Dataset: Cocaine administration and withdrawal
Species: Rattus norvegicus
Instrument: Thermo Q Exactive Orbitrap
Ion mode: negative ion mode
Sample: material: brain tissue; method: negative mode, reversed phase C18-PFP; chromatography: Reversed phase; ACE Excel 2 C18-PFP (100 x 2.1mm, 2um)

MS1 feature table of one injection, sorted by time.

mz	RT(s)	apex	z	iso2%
269.3	317	3.4e4	-	-
682.6	317	1.7e4	-	-
419.2	317	1.5e4	-	-
642.3	317	1.4e4	-	-
925.5	317	1.4e4	-	-
886.7	317	1.3e4	1	-
374.3	317	1.2e4	-	-
672.5	317	1.1e4	-	-
324.4	317	1.1e4	-	-
722.9	317	1.1e4	-	-
972.0	317	1.1e4	-	-
491.1	317	9.9e3	-	-
540.3	317	9.3e3	-	-
922.8	317	7.7e3	-	-
980.9	317	7.4e3	-	-
437.2	317	7.4e3	-	-
702.6	317	6.2e3	-	-
665.4	317	5.6e3	-	-
639.2	317	2.5e4	1	-
929.1	317	1.9e4	-	-
284.4	317	1.6e4	-	-
880.3	317	1.5e4	-	-
896.8	317	1.4e4	-	-
447.4	317	1.4e4	-	-
883.3	317	1.3e4	-	-
758.6	317	1.3e4	-	-
674.8	317	1.3e4	-	-
836.6	317	1.1e4	-	-
815.5	317	8.7e3	-	-
987.5	317	7.1e3	-	-
658.7	318	3.5e4	-	-
353.1	318	3.5e4	-	-
888.6	318	3.4e4	-	-
676.6	318	1.5e4	-	-
450.5	318	1.0e4	-	-
87.0	318	8.6e3	-	-
906.7	318	8.2e3	-	-
507.4	318	8.2e3	-	-
508.5	318	7.0e3	-	-
736.8	318	6.2e3	-	-
698.5	318	3.7e4	-	-
900.6	318	2.2e4	-	-
914.5	318	1.9e4	-	-
622.9	318	1.5e4	-	-
906.0	318	1.4e4	-	-
662.8	318	1.3e4	-	-
482.5	318	1.3e4	-	-
760.6	318	1.3e4	-	-
851.6	318	1.2e4	-	-
803.6	318	1.2e4	-	-
378.6	318	9.5e3	-	-
843.0	318	8.6e3	-	-
846.6	318	8.6e3	-	-
796.8	318	7.4e3	-	-
683.5	318	6.4e3	-	-
349.1	318	5.7e3	-	-
939.6	319	3.6e4	-	-
171.2	319	2.2e4	-	-
810.7	319	1.8e4	-	-
497.4	319	1.6e4	-	-
744.9	319	1.4e4	-	-
681.5	319	1.3e4	-	-
818.2	319	1.0e4	-	-
920.2	319	9.4e3	-	-
433.4	319	9.3e3	-	-
941.2	319	7.6e3	-	-
634.4	319	2.7e4	1	-
633.0	319	2.6e4	-	-
647.4	319	2.4e4	-	-
456.4	319	2.4e4	-	-
893.4	319	2.1e4	-	-
675.8	319	1.9e4	-	-
981.4	319	1.7e4	-	-
560.6	319	1.6e4	-	-
673.9	319	1.2e4	-	-
599.4	319	1.1e4	-	-
837.5	319	7.6e3	-	-
709.9	319	6.8e3	-	-
649.7	319	3.7e4	-	-
646.8	319	3.4e4	-	-
916.2	319	3.1e4	-	-
557.1	319	2.7e4	-	-
964.7	319	2.4e4	-	-
714.6	319	2.1e4	-	-
387.3	319	1.8e4	-	-
975.6	319	1.6e4	-	-
591.3	319	1.5e4	-	-
667.3	319	1.5e4	1	-
473.0	319	1.1e4	-	-
642.7	319	6.9e3	-	-
335.4	320	1.8e4	-	-
728.6	320	1.8e4	-	-
375.2	320	1.8e4	-	-
536.6	320	1.6e4	-	-
822.6	320	1.5e4	-	-
688.7	320	1.4e4	-	-
383.2	320	1.4e4	-	-
209.1	320	5.7e3	-	-
781.6	320	5.6e3	-	-
869.4	320	3.8e4	-	-
